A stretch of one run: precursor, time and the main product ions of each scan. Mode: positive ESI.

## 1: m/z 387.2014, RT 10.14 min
{"mz": 108.085, "i": 5}, {"mz": 121.098, "i": 6},
{"mz": 168.073, "i": 6}, {"mz": 179.178, "i": 4},
{"mz": 233.214, "i": 4}, {"mz": 289.833, "i": 7},
{"mz": 297.341, "i": 4}, {"mz": 315.320, "i": 7},
{"mz": 341.186, "i": 11}, {"mz": 342.196, "i": 11},
{"mz": 384.121, "i": 4}, {"mz": 384.268, "i": 4},
{"mz": 385.256, "i": 31}, {"mz": 385.327, "i": 5},
{"mz": 385.369, "i": 12}, {"mz": 387.197, "i": 100}

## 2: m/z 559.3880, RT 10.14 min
{"mz": 97.101, "i": 7}, {"mz": 165.094, "i": 7},
{"mz": 292.782, "i": 8}, {"mz": 297.259, "i": 7},
{"mz": 311.296, "i": 9}, {"mz": 386.388, "i": 9},
{"mz": 447.372, "i": 7}, {"mz": 500.390, "i": 7},
{"mz": 511.271, "i": 8}, {"mz": 515.327, "i": 10},
{"mz": 538.118, "i": 7}, {"mz": 556.374, "i": 11},
{"mz": 556.428, "i": 8}, {"mz": 556.461, "i": 7},
{"mz": 556.535, "i": 16}, {"mz": 557.432, "i": 10},
{"mz": 557.474, "i": 9}, {"mz": 559.381, "i": 100}

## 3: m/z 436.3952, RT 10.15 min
{"mz": 80.972, "i": 2}, {"mz": 97.097, "i": 4},
{"mz": 98.983, "i": 100}, {"mz": 99.118, "i": 3},
{"mz": 116.991, "i": 3}, {"mz": 137.172, "i": 5},
{"mz": 179.001, "i": 2}, {"mz": 204.153, "i": 3},
{"mz": 266.285, "i": 3}, {"mz": 267.171, "i": 3},
{"mz": 369.052, "i": 2}, {"mz": 369.309, "i": 4},
{"mz": 398.379, "i": 3}, {"mz": 434.374, "i": 2},
{"mz": 436.393, "i": 87}

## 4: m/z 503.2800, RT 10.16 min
{"mz": 81.069, "i": 10}, {"mz": 131.064, "i": 7},
{"mz": 195.000, "i": 5}, {"mz": 205.189, "i": 7},
{"mz": 228.167, "i": 6}, {"mz": 234.153, "i": 9},
{"mz": 266.186, "i": 6}, {"mz": 283.266, "i": 7},
{"mz": 287.240, "i": 5}, {"mz": 327.281, "i": 11},
{"mz": 357.197, "i": 7}, {"mz": 437.185, "i": 5},
{"mz": 447.280, "i": 6}, {"mz": 457.267, "i": 20},
{"mz": 500.446, "i": 20}, {"mz": 501.304, "i": 7},
{"mz": 501.561, "i": 5}, {"mz": 503.280, "i": 100}

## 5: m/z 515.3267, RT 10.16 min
{"mz": 89.057, "i": 57}, {"mz": 102.056, "i": 47},
{"mz": 125.118, "i": 83}, {"mz": 133.025, "i": 55},
{"mz": 149.130, "i": 45}, {"mz": 159.081, "i": 53},
{"mz": 256.254, "i": 43}, {"mz": 280.203, "i": 45},
{"mz": 283.255, "i": 43}, {"mz": 300.290, "i": 64},
{"mz": 348.991, "i": 57}, {"mz": 448.327, "i": 47},
{"mz": 457.353, "i": 43}, {"mz": 479.012, "i": 64},
{"mz": 512.486, "i": 51}, {"mz": 513.275, "i": 57},
{"mz": 513.378, "i": 92}, {"mz": 513.504, "i": 100}

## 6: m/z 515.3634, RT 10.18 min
{"mz": 133.028, "i": 6}, {"mz": 147.037, "i": 10},
{"mz": 153.090, "i": 5}, {"mz": 185.119, "i": 4},
{"mz": 228.209, "i": 4}, {"mz": 292.174, "i": 5},
{"mz": 385.206, "i": 6}, {"mz": 427.261, "i": 8},
{"mz": 467.348, "i": 5}, {"mz": 469.326, "i": 5},
{"mz": 477.422, "i": 4}, {"mz": 500.381, "i": 6},
{"mz": 512.236, "i": 5}, {"mz": 512.414, "i": 5},
{"mz": 512.500, "i": 8}, {"mz": 513.288, "i": 5},
{"mz": 513.385, "i": 20}, {"mz": 515.357, "i": 100}

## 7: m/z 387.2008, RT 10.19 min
{"mz": 110.104, "i": 7}, {"mz": 259.251, "i": 10},
{"mz": 320.387, "i": 6}, {"mz": 338.332, "i": 6},
{"mz": 339.209, "i": 5}, {"mz": 341.196, "i": 18},
{"mz": 385.257, "i": 26}, {"mz": 385.282, "i": 19},
{"mz": 385.359, "i": 10}, {"mz": 385.384, "i": 11},
{"mz": 387.196, "i": 100}

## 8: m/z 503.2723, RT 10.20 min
{"mz": 89.050, "i": 35}, {"mz": 116.069, "i": 26},
{"mz": 118.080, "i": 48}, {"mz": 255.187, "i": 45},
{"mz": 264.200, "i": 65}, {"mz": 315.281, "i": 29},
{"mz": 456.427, "i": 26}, {"mz": 457.271, "i": 24},
{"mz": 458.994, "i": 26}, {"mz": 489.404, "i": 24},
{"mz": 496.804, "i": 39}, {"mz": 499.393, "i": 39},
{"mz": 501.305, "i": 55}, {"mz": 501.339, "i": 100}

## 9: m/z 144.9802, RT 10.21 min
{"mz": 81.069, "i": 6}, {"mz": 121.965, "i": 100},
{"mz": 122.966, "i": 6}, {"mz": 131.958, "i": 24},
{"mz": 144.982, "i": 11}

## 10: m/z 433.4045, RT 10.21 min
{"mz": 85.029, "i": 27}, {"mz": 89.059, "i": 5},
{"mz": 98.982, "i": 100}, {"mz": 111.046, "i": 6},
{"mz": 134.090, "i": 6}, {"mz": 139.114, "i": 5},
{"mz": 152.082, "i": 6}, {"mz": 160.084, "i": 5},
{"mz": 192.144, "i": 9}, {"mz": 195.002, "i": 5},
{"mz": 267.180, "i": 3}, {"mz": 278.302, "i": 6},
{"mz": 430.405, "i": 4}, {"mz": 431.215, "i": 5},
{"mz": 431.258, "i": 5}, {"mz": 431.290, "i": 4},
{"mz": 431.408, "i": 5}, {"mz": 433.404, "i": 28}

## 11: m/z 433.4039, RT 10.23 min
{"mz": 84.081, "i": 12}, {"mz": 98.983, "i": 100},
{"mz": 99.043, "i": 9}, {"mz": 99.115, "i": 11},
{"mz": 116.992, "i": 9}, {"mz": 127.144, "i": 9},
{"mz": 172.090, "i": 10}, {"mz": 184.108, "i": 13},
{"mz": 267.176, "i": 24}, {"mz": 293.261, "i": 9},
{"mz": 308.235, "i": 9}, {"mz": 396.160, "i": 9},
{"mz": 403.226, "i": 9}, {"mz": 415.259, "i": 13},
{"mz": 420.369, "i": 9}, {"mz": 431.275, "i": 11},
{"mz": 431.408, "i": 15}, {"mz": 433.403, "i": 78}

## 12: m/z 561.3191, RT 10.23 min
{"mz": 86.055, "i": 6}, {"mz": 87.044, "i": 6},
{"mz": 121.103, "i": 7}, {"mz": 124.085, "i": 6},
{"mz": 144.082, "i": 6}, {"mz": 155.107, "i": 6},
{"mz": 189.084, "i": 8}, {"mz": 262.248, "i": 6},
{"mz": 319.269, "i": 6}, {"mz": 440.826, "i": 7},
{"mz": 513.363, "i": 8}, {"mz": 515.320, "i": 15},
{"mz": 517.334, "i": 7}, {"mz": 541.462, "i": 6},
{"mz": 558.444, "i": 29}, {"mz": 559.381, "i": 100},
{"mz": 559.531, "i": 20}, {"mz": 561.327, "i": 97}

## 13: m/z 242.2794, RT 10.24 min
{"mz": 85.103, "i": 12}, {"mz": 133.082, "i": 3},
{"mz": 142.160, "i": 3}, {"mz": 225.092, "i": 4},
{"mz": 227.797, "i": 2}, {"mz": 242.282, "i": 100}

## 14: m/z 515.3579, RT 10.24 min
{"mz": 119.008, "i": 8}, {"mz": 148.817, "i": 9},
{"mz": 174.076, "i": 5}, {"mz": 242.139, "i": 5},
{"mz": 250.079, "i": 5}, {"mz": 303.273, "i": 5},
{"mz": 337.281, "i": 7}, {"mz": 347.012, "i": 5},
{"mz": 468.432, "i": 8}, {"mz": 469.317, "i": 12},
{"mz": 495.417, "i": 7}, {"mz": 512.182, "i": 6},
{"mz": 512.382, "i": 13}, {"mz": 512.456, "i": 10},
{"mz": 512.500, "i": 8}, {"mz": 513.393, "i": 7},
{"mz": 513.517, "i": 5}, {"mz": 515.353, "i": 100}

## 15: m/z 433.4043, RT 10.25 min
{"mz": 85.027, "i": 12}, {"mz": 98.982, "i": 100},
{"mz": 115.074, "i": 13}, {"mz": 147.103, "i": 7},
{"mz": 153.166, "i": 8}, {"mz": 158.962, "i": 8},
{"mz": 166.093, "i": 11}, {"mz": 196.979, "i": 8},
{"mz": 244.074, "i": 5}, {"mz": 269.176, "i": 7},
{"mz": 280.233, "i": 6}, {"mz": 308.239, "i": 5},
{"mz": 345.149, "i": 6}, {"mz": 430.406, "i": 11},
{"mz": 431.211, "i": 7}, {"mz": 431.268, "i": 15},
{"mz": 431.387, "i": 16}, {"mz": 433.402, "i": 41}

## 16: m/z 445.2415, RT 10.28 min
{"mz": 140.043, "i": 7}, {"mz": 205.836, "i": 9},
{"mz": 245.081, "i": 4}, {"mz": 336.260, "i": 4},
{"mz": 353.234, "i": 6}, {"mz": 399.229, "i": 4},
{"mz": 429.362, "i": 5}, {"mz": 434.051, "i": 9},
{"mz": 441.970, "i": 8}, {"mz": 442.305, "i": 6},
{"mz": 442.436, "i": 5}, {"mz": 443.290, "i": 14},
{"mz": 443.334, "i": 20}, {"mz": 445.240, "i": 100}

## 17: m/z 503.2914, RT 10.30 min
{"mz": 116.072, "i": 59}, {"mz": 121.097, "i": 52},
{"mz": 133.102, "i": 67}, {"mz": 201.125, "i": 33},
{"mz": 323.263, "i": 46}, {"mz": 333.236, "i": 50},
{"mz": 337.025, "i": 65}, {"mz": 344.272, "i": 43},
{"mz": 357.159, "i": 30}, {"mz": 358.201, "i": 67},
{"mz": 399.241, "i": 56}, {"mz": 445.411, "i": 35},
{"mz": 451.264, "i": 46}, {"mz": 457.271, "i": 100},
{"mz": 459.340, "i": 31}, {"mz": 500.409, "i": 48},
{"mz": 500.912, "i": 48}, {"mz": 501.317, "i": 31}

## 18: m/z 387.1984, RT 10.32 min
{"mz": 173.107, "i": 5}, {"mz": 204.127, "i": 4},
{"mz": 218.925, "i": 5}, {"mz": 243.079, "i": 4},
{"mz": 283.152, "i": 3}, {"mz": 318.710, "i": 7},
{"mz": 338.332, "i": 4}, {"mz": 341.192, "i": 14},
{"mz": 368.326, "i": 3}, {"mz": 371.336, "i": 7},
{"mz": 385.257, "i": 26}, {"mz": 385.383, "i": 4},
{"mz": 387.197, "i": 100}

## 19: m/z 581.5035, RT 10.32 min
{"mz": 123.117, "i": 9}, {"mz": 177.097, "i": 11},
{"mz": 240.189, "i": 9}, {"mz": 243.199, "i": 8},
{"mz": 270.271, "i": 10}, {"mz": 402.202, "i": 8},
{"mz": 416.952, "i": 8}, {"mz": 439.410, "i": 14},
{"mz": 456.354, "i": 9}, {"mz": 456.417, "i": 53},
{"mz": 457.432, "i": 19}, {"mz": 515.317, "i": 8},
{"mz": 518.469, "i": 8}, {"mz": 522.428, "i": 8},
{"mz": 540.518, "i": 8}, {"mz": 579.349, "i": 32},
{"mz": 579.473, "i": 9}, {"mz": 581.505, "i": 100}

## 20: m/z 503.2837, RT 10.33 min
{"mz": 116.103, "i": 3}, {"mz": 149.126, "i": 5},
{"mz": 167.072, "i": 3}, {"mz": 249.255, "i": 3},
{"mz": 271.198, "i": 3}, {"mz": 369.205, "i": 7},
{"mz": 399.234, "i": 4}, {"mz": 400.234, "i": 4},
{"mz": 426.429, "i": 4}, {"mz": 437.232, "i": 3},
{"mz": 457.279, "i": 16}, {"mz": 458.292, "i": 3},
{"mz": 485.528, "i": 4}, {"mz": 499.578, "i": 6},
{"mz": 500.488, "i": 5}, {"mz": 501.272, "i": 3},
{"mz": 501.326, "i": 16}, {"mz": 503.280, "i": 100}

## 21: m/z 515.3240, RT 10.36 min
{"mz": 101.068, "i": 26}, {"mz": 102.052, "i": 28},
{"mz": 283.263, "i": 24}, {"mz": 345.186, "i": 19},
{"mz": 469.278, "i": 27}, {"mz": 469.307, "i": 34},
{"mz": 473.270, "i": 31}, {"mz": 479.340, "i": 26},
{"mz": 480.326, "i": 23}, {"mz": 512.427, "i": 39},
{"mz": 512.508, "i": 100}, {"mz": 513.206, "i": 19},
{"mz": 513.329, "i": 47}, {"mz": 513.446, "i": 44},
{"mz": 513.513, "i": 32}

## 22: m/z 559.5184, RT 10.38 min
{"mz": 80.947, "i": 4}, {"mz": 99.043, "i": 2},
{"mz": 151.063, "i": 2}, {"mz": 165.165, "i": 3},
{"mz": 245.216, "i": 3}, {"mz": 263.238, "i": 2},
{"mz": 265.030, "i": 2}, {"mz": 317.329, "i": 2},
{"mz": 411.268, "i": 2}, {"mz": 457.275, "i": 2},
{"mz": 503.201, "i": 2}, {"mz": 503.326, "i": 2},
{"mz": 515.311, "i": 3}, {"mz": 542.489, "i": 2},
{"mz": 556.550, "i": 5}, {"mz": 557.410, "i": 4},
{"mz": 557.535, "i": 2}, {"mz": 559.517, "i": 100}

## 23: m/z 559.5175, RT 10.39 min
{"mz": 83.082, "i": 2}, {"mz": 124.086, "i": 1},
{"mz": 133.098, "i": 2}, {"mz": 182.163, "i": 2},
{"mz": 233.979, "i": 1}, {"mz": 271.283, "i": 3},
{"mz": 311.291, "i": 1}, {"mz": 450.057, "i": 2},
{"mz": 461.757, "i": 2}, {"mz": 511.195, "i": 1},
{"mz": 515.317, "i": 7}, {"mz": 516.326, "i": 2},
{"mz": 516.993, "i": 1}, {"mz": 556.370, "i": 2},
{"mz": 556.459, "i": 2}, {"mz": 556.549, "i": 6},
{"mz": 557.581, "i": 1}, {"mz": 559.517, "i": 100}

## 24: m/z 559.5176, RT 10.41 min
{"mz": 109.098, "i": 1}, {"mz": 188.103, "i": 1},
{"mz": 238.144, "i": 1}, {"mz": 270.293, "i": 1},
{"mz": 281.743, "i": 1}, {"mz": 379.120, "i": 1},
{"mz": 399.234, "i": 1}, {"mz": 431.259, "i": 1},
{"mz": 439.424, "i": 1}, {"mz": 457.272, "i": 2},
{"mz": 469.066, "i": 1}, {"mz": 477.283, "i": 1},
{"mz": 504.705, "i": 1}, {"mz": 515.319, "i": 3},
{"mz": 516.320, "i": 1}, {"mz": 538.545, "i": 1},
{"mz": 556.538, "i": 1}, {"mz": 559.516, "i": 100}

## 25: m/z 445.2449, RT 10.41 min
{"mz": 115.107, "i": 4}, {"mz": 160.116, "i": 4},
{"mz": 161.077, "i": 7}, {"mz": 165.046, "i": 4},
{"mz": 166.097, "i": 6}, {"mz": 172.040, "i": 5},
{"mz": 191.148, "i": 7}, {"mz": 249.108, "i": 5},
{"mz": 276.093, "i": 4}, {"mz": 353.231, "i": 6},
{"mz": 361.277, "i": 3}, {"mz": 370.226, "i": 4},
{"mz": 399.228, "i": 17}, {"mz": 442.362, "i": 8},
{"mz": 443.261, "i": 6}, {"mz": 443.306, "i": 20},
{"mz": 443.446, "i": 9}, {"mz": 445.241, "i": 100}

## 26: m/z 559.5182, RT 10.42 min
{"mz": 124.083, "i": 2}, {"mz": 130.099, "i": 1},
{"mz": 149.103, "i": 1}, {"mz": 163.139, "i": 1},
{"mz": 183.058, "i": 1}, {"mz": 201.836, "i": 1},
{"mz": 231.100, "i": 1}, {"mz": 269.185, "i": 1},
{"mz": 312.309, "i": 1}, {"mz": 401.212, "i": 1},
{"mz": 428.671, "i": 1}, {"mz": 530.313, "i": 1},
{"mz": 556.373, "i": 1}, {"mz": 556.431, "i": 1},
{"mz": 556.551, "i": 3}, {"mz": 557.409, "i": 1},
{"mz": 557.479, "i": 1}, {"mz": 559.517, "i": 100}

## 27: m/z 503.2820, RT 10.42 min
{"mz": 256.258, "i": 7}, {"mz": 283.206, "i": 6},
{"mz": 357.175, "i": 4}, {"mz": 387.185, "i": 6},
{"mz": 399.156, "i": 6}, {"mz": 457.276, "i": 14},
{"mz": 458.283, "i": 10}, {"mz": 459.294, "i": 4},
{"mz": 487.406, "i": 8}, {"mz": 500.332, "i": 5},
{"mz": 500.464, "i": 10}, {"mz": 501.279, "i": 6},
{"mz": 501.350, "i": 8}, {"mz": 501.488, "i": 9},
{"mz": 503.285, "i": 100}

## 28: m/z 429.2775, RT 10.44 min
{"mz": 113.128, "i": 9}, {"mz": 383.282, "i": 7},
{"mz": 424.427, "i": 6}, {"mz": 427.252, "i": 14},
{"mz": 427.300, "i": 100}, {"mz": 427.452, "i": 5},
{"mz": 429.281, "i": 46}

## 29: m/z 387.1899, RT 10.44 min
{"mz": 87.041, "i": 30}, {"mz": 218.184, "i": 26},
{"mz": 339.179, "i": 39}, {"mz": 341.195, "i": 100},
{"mz": 385.270, "i": 72}

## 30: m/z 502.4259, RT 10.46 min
{"mz": 102.053, "i": 14}, {"mz": 115.072, "i": 21},
{"mz": 132.098, "i": 23}, {"mz": 163.144, "i": 18},
{"mz": 175.132, "i": 27}, {"mz": 177.804, "i": 20},
{"mz": 204.128, "i": 18}, {"mz": 399.247, "i": 18},
{"mz": 432.368, "i": 16}, {"mz": 437.195, "i": 17},
{"mz": 437.232, "i": 20}, {"mz": 439.152, "i": 19},
{"mz": 457.291, "i": 20}, {"mz": 499.363, "i": 20},
{"mz": 499.980, "i": 16}, {"mz": 500.322, "i": 26},
{"mz": 500.432, "i": 22}, {"mz": 502.418, "i": 100}

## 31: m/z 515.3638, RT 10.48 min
{"mz": 83.061, "i": 46}, {"mz": 84.081, "i": 23},
{"mz": 102.056, "i": 33}, {"mz": 121.100, "i": 31},
{"mz": 167.071, "i": 32}, {"mz": 237.115, "i": 36},
{"mz": 284.270, "i": 23}, {"mz": 309.277, "i": 26},
{"mz": 309.329, "i": 47}, {"mz": 428.478, "i": 41},
{"mz": 448.382, "i": 33}, {"mz": 474.161, "i": 33},
{"mz": 512.432, "i": 21}, {"mz": 512.507, "i": 100},
{"mz": 513.323, "i": 48}

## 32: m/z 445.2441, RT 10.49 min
{"mz": 88.041, "i": 10}, {"mz": 109.094, "i": 7},
{"mz": 176.071, "i": 6}, {"mz": 180.097, "i": 5},
{"mz": 188.103, "i": 6}, {"mz": 191.105, "i": 7},
{"mz": 208.028, "i": 7}, {"mz": 215.181, "i": 6},
{"mz": 358.195, "i": 6}, {"mz": 399.239, "i": 4},
{"mz": 400.240, "i": 4}, {"mz": 425.288, "i": 9},
{"mz": 425.346, "i": 9}, {"mz": 442.453, "i": 12},
{"mz": 443.286, "i": 34}, {"mz": 443.419, "i": 5},
{"mz": 445.242, "i": 100}

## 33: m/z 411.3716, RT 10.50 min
{"mz": 173.101, "i": 11}, {"mz": 187.121, "i": 16},
{"mz": 227.155, "i": 7}, {"mz": 311.259, "i": 8},
{"mz": 326.006, "i": 8}, {"mz": 349.228, "i": 6},
{"mz": 351.168, "i": 6}, {"mz": 409.223, "i": 6},
{"mz": 409.254, "i": 11}, {"mz": 411.372, "i": 100}

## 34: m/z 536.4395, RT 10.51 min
{"mz": 95.083, "i": 3}, {"mz": 121.099, "i": 3},
{"mz": 123.115, "i": 3}, {"mz": 151.131, "i": 3},
{"mz": 211.158, "i": 3}, {"mz": 269.226, "i": 4},
{"mz": 281.294, "i": 33}, {"mz": 282.222, "i": 3},
{"mz": 282.278, "i": 100}, {"mz": 283.284, "i": 17},
{"mz": 284.291, "i": 3}, {"mz": 299.306, "i": 17},
{"mz": 300.309, "i": 3}, {"mz": 309.321, "i": 3},
{"mz": 444.374, "i": 3}, {"mz": 519.538, "i": 3},
{"mz": 533.462, "i": 3}, {"mz": 534.443, "i": 2}

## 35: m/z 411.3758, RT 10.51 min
{"mz": 119.087, "i": 7}, {"mz": 159.115, "i": 8},
{"mz": 174.115, "i": 7}, {"mz": 187.117, "i": 28},
{"mz": 188.104, "i": 11}, {"mz": 200.130, "i": 7},
{"mz": 214.133, "i": 6}, {"mz": 385.969, "i": 6},
{"mz": 396.343, "i": 5}, {"mz": 396.368, "i": 11},
{"mz": 409.230, "i": 8}, {"mz": 411.375, "i": 100}

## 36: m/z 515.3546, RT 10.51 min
{"mz": 113.055, "i": 4}, {"mz": 122.845, "i": 5},
{"mz": 253.145, "i": 5}, {"mz": 271.165, "i": 3},
{"mz": 369.210, "i": 3}, {"mz": 411.263, "i": 4},
{"mz": 447.290, "i": 3}, {"mz": 464.848, "i": 5},
{"mz": 469.200, "i": 3}, {"mz": 469.321, "i": 4},
{"mz": 472.292, "i": 3}, {"mz": 512.443, "i": 3},
{"mz": 512.514, "i": 4}, {"mz": 513.067, "i": 5},
{"mz": 513.139, "i": 3}, {"mz": 513.355, "i": 3},
{"mz": 513.501, "i": 2}, {"mz": 515.351, "i": 100}

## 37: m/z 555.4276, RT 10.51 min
{"mz": 116.110, "i": 43}, {"mz": 182.105, "i": 46},
{"mz": 266.277, "i": 41}, {"mz": 270.276, "i": 62},
{"mz": 271.285, "i": 54}, {"mz": 282.290, "i": 52},
{"mz": 283.255, "i": 43}, {"mz": 287.195, "i": 100},
{"mz": 288.282, "i": 46}, {"mz": 301.069, "i": 38},
{"mz": 309.294, "i": 41}, {"mz": 327.192, "i": 38},
{"mz": 512.356, "i": 46}, {"mz": 519.535, "i": 39},
{"mz": 527.289, "i": 45}, {"mz": 536.454, "i": 43},
{"mz": 536.533, "i": 62}, {"mz": 552.568, "i": 48}

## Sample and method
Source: Homo sapiens
Instrument: maXis
Preparation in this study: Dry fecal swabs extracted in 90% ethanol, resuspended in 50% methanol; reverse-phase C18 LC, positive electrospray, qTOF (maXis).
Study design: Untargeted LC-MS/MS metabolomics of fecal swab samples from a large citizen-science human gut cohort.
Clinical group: healthy
Extract: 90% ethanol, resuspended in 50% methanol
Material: feces
Dataset: AmericanGut3K dataset
Repository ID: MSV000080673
